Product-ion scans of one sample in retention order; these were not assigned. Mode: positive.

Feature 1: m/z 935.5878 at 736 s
s (over 25%): m/z 935.589, 657.292, 639.282
m (5 to 25%): m/z 551.267, 597.270, 543.222, 553.279, 536.243, 537.251
w (up to 5%): m/z 465.232, 565.244, 451.252, 919.004, 437.231, 423.219, 91.905, 519.236, 625.267, 479.247, 463.215, 509.254, 846.310, 570.242, 523.272, 866.093, 181.130, 411.815

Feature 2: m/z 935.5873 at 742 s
s (over 25%): m/z 935.589, 657.296
m (5 to 25%): m/z 639.292, 551.267, 597.271, 553.284, 537.249, 519.238, 451.251
w (up to 5%): m/z 565.247, 536.243, 543.225, 465.232, 539.272, 625.270, 642.264, 204.837, 659.306, 479.251, 907.663, 506.068, 230.738, 470.193, 105.941, 150.954

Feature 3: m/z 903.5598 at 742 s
s (over 25%): m/z 625.267, 537.250, 538.257, 903.556, 565.247, 503.246, 607.254, 521.255, 885.547
m (5 to 25%): m/z 547.236, 581.274, 624.259, 465.231, 523.234, 493.262, 583.255, 451.211, 606.246, 494.268, 267.114, 396.338
w (up to 5%): m/z 659.865, 223.986

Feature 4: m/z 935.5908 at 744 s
s (over 25%): m/z 935.589, 657.292
m (5 to 25%): m/z 551.271, 625.267, 639.278, 557.242, 91.905, 504.212, 451.251, 597.270, 465.228
w (up to 5%): m/z 437.236, 470.190, 629.301, 584.484, 753.147, 536.238, 399.999, 540.900, 549.115, 632.257, 106.866, 308.085, 186.117, 113.036

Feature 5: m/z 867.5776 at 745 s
s (over 25%): m/z 867.578, 595.328, 577.317, 594.320, 551.302
m (5 to 25%): m/z 507.275, 549.322, 521.292, 523.307
w (up to 5%): m/z 463.250, 567.334, 489.262, 477.257, 849.569, 565.280, 550.292, 579.292, 451.286

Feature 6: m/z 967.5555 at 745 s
s (over 25%): m/z 583.232, 691.274, 967.555
m (5 to 25%): m/z 659.248
w (up to 5%): m/z 524.181, 627.224, 525.190, 540.214, 551.205, 689.318

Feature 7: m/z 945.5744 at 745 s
s (over 25%): m/z 637.266, 577.245, 669.292, 609.271
m (5 to 25%): m/z 605.240, 561.249, 531.241, 549.249
w (up to 5%): m/z 668.285, 945.573, 505.223, 591.259, 587.230, 521.212, 887.534, 563.229, 595.257, 519.209, 559.235, 81.070, 913.546

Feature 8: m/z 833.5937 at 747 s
s (over 25%): m/z 833.594
m (5 to 25%): m/z 815.584, 789.568
w (up to 5%): m/z 563.302, 787.585, 537.285, 449.233, 761.568, 475.251, 463.253, 805.593, 437.271, 509.292, 519.276, 535.305, 493.262, 91.906, 461.233, 489.265, 149.971, 631.203, 456.779

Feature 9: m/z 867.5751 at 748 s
s (over 25%): m/z 867.576, 595.328, 577.316, 594.320
m (5 to 25%): m/z 551.302, 507.275, 549.322, 523.305, 521.292
w (up to 5%): m/z 91.906, 463.249, 579.297, 849.568, 550.295, 489.268, 565.276, 567.328, 405.318, 477.264, 91.901, 524.019, 410.676, 272.104, 125.889, 362.016, 95.086, 81.070

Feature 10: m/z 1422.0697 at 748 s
s (over 25%): m/z 910.554, 537.227, 538.230, 631.253, 909.549, 632.257
m (5 to 25%): m/z 555.237, 581.215, 582.217, 556.241, 587.264, 613.242, 511.247, 588.255, 91.904, 614.246, 569.254, 572.235
w (up to 5%): m/z 543.276, 112.879, 90.085

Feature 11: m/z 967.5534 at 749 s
s (over 25%): m/z 583.232, 691.274
m (5 to 25%): m/z 967.556, 659.248
w (up to 5%): m/z 524.183, 551.207, 543.223, 899.643, 525.189, 689.320, 540.211

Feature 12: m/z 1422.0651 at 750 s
s (over 25%): m/z 910.554, 537.226, 909.551, 538.230, 631.253, 581.219, 632.258
m (5 to 25%): m/z 555.238, 587.264, 582.218, 556.241, 613.243, 511.248, 588.264, 91.905, 614.244, 626.627
w (up to 5%): m/z 305.229, 951.328, 185.236, 104.988, 81.047, 155.150, 168.791

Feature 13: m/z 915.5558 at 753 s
s (over 25%): m/z 639.281, 579.264
m (5 to 25%): m/z 638.271, 581.241, 521.218, 857.518
w (up to 5%): m/z 603.635, 531.207, 232.034, 81.070, 145.189, 373.022, 177.824, 91.908

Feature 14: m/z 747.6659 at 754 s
s (over 25%): m/z 747.665, 406.332
m (5 to 25%): m/z 116.069, 465.406, 461.404, 660.523
w (up to 5%): m/z 95.084, 460.400, 81.069, 291.269, 109.100, 360.327, 121.101, 97.100, 362.341, 673.561, 93.068, 88.075, 107.084, 123.115, 135.115

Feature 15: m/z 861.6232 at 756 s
s (over 25%): m/z 861.623
m (5 to 25%): m/z 591.335, 609.344, 565.318
w (up to 5%): m/z 843.611, 817.604, 833.604, 91.905, 823.979, 526.652, 320.656, 288.913, 537.321

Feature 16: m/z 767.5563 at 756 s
s (over 25%): m/z 767.556
m (5 to 25%): m/z 591.533, 236.150
w (up to 5%): m/z 237.153, 503.414, 501.399, 709.580, 144.102, 485.404, 500.395, 502.408, 483.387, 199.022, 484.396, 529.425, 482.378, 473.364, 162.112, 633.536, 81.070

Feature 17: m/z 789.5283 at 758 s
s (over 25%): m/z 789.538
m (5 to 25%): m/z 702.572, 287.196, 389.301, 715.599
w (up to 5%): m/z 771.540, 221.003, 104.992, 202.992, 701.563, 729.516, 236.147, 120.987, 118.972, 613.513, 113.059, 144.987, 160.982, 547.320, 91.904, 702.455, 116.992, 85.028, 417.299, 415.978, 90.976, 329.073, 126.054

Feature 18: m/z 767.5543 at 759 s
s (over 25%): m/z 767.555
m (5 to 25%): m/z 591.532, 236.150, 237.153
w (up to 5%): m/z 503.413, 709.578, 144.102, 501.398, 502.410, 500.395, 483.381, 485.401, 199.020, 482.380, 484.396, 633.536, 529.426, 472.359, 91.906, 473.368, 162.112, 85.101, 145.105, 455.351, 454.356, 475.379

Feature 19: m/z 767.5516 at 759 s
s (over 25%): m/z 767.562, 236.149, 591.533
m (5 to 25%): m/z 709.582, 237.153, 503.414, 144.102, 501.398
w (up to 5%): m/z 502.410, 500.396, 485.403, 483.386, 482.384, 484.399, 473.367, 472.360, 162.113, 95.086, 529.428, 199.022, 528.426, 455.361, 133.101, 708.581, 145.105, 342.071, 338.259, 511.420

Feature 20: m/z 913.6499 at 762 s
s (over 25%): m/z 913.654
m (5 to 25%): m/z 576.330, 575.324, 854.625, 574.320, 635.343, 91.904
w (up to 5%): m/z 560.262, 781.580, 453.669, 892.922, 396.236

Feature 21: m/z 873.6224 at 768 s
s (over 25%): m/z 873.624, 595.330, 577.318, 594.322, 551.302
m (5 to 25%): m/z 549.318, 507.275, 534.262, 521.292
w (up to 5%): m/z 523.303, 91.907, 535.265, 565.278, 91.902, 264.016, 704.055, 852.869, 479.118

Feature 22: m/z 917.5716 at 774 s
s (over 25%): m/z 551.266
m (5 to 25%): m/z 639.283, 552.273, 917.582, 607.254, 537.249, 608.258, 479.244, 547.229, 91.906
w (up to 5%): m/z 493.263, 579.266, 638.273, 549.244, 589.227, 228.857, 633.539, 531.241, 97.904, 75.076

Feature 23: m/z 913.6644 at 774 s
s (over 25%): m/z 913.652, 575.325
m (5 to 25%): m/z 605.240, 576.330, 545.215, 577.246, 637.266, 854.624, 574.315
w (up to 5%): m/z 499.212, 492.245, 634.341, 573.211, 653.577, 762.823, 491.464, 764.443, 192.078

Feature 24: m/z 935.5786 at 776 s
s (over 25%): m/z 551.206, 935.585, 657.292, 659.249
m (5 to 25%): m/z 627.222, 470.195, 508.189, 557.239
w (up to 5%): m/z 642.271, 570.244, 583.251, 610.238, 530.442, 433.703

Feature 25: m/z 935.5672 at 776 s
s (over 25%): m/z 551.206, 659.249, 657.294
m (5 to 25%): m/z 627.218, 470.198, 557.245
w (up to 5%): m/z 91.905, 508.190, 625.264, 570.251, 642.274, 610.250, 595.199, 581.246, 435.396, 920.536, 361.081, 237.809

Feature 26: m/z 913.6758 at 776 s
s (over 25%): m/z 605.241, 545.218, 575.321, 576.330
m (5 to 25%): m/z 577.246, 854.630, 637.267, 574.318, 573.216, 635.346, 529.220, 499.212, 634.340, 561.304, 503.206, 517.224, 472.889, 488.289, 335.096
w (up to 5%): m/z 275.991

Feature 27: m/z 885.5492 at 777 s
s (over 25%): m/z 609.271, 549.250, 608.264
m (5 to 25%): m/z 607.252, 547.235, 475.212
w (up to 5%): m/z 476.219, 477.228, 507.238, 535.235, 81.070, 637.162, 95.086, 567.259

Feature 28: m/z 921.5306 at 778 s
s (over 25%): m/z 625.222
m (5 to 25%): m/z 643.232, 565.201, 593.195, 549.206, 519.193, 537.205
w (up to 5%): m/z 575.184, 483.216, 583.208, 575.264, 642.223, 509.176, 493.180, 903.520, 520.172

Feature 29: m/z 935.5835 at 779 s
s (over 25%): m/z 935.590, 657.293, 551.206
m (5 to 25%): m/z 625.270, 659.248, 642.271, 627.227
w (up to 5%): m/z 470.195, 597.276, 570.250, 91.903, 855.048, 551.279, 816.811, 558.242, 359.069, 258.071, 285.162, 267.151, 193.896, 80.053

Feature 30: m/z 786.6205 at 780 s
s (over 25%): m/z 699.554, 786.622
m (5 to 25%): m/z 712.585, 184.074, 417.299, 113.060
w (up to 5%): m/z 85.029, 430.330, 419.316, 86.097

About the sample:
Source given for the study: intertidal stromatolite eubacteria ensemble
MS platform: Q Exactive
Preparation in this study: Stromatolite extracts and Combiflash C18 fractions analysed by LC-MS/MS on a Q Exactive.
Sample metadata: setting: intertidal pool; material: stromatolite; flag: 10
Data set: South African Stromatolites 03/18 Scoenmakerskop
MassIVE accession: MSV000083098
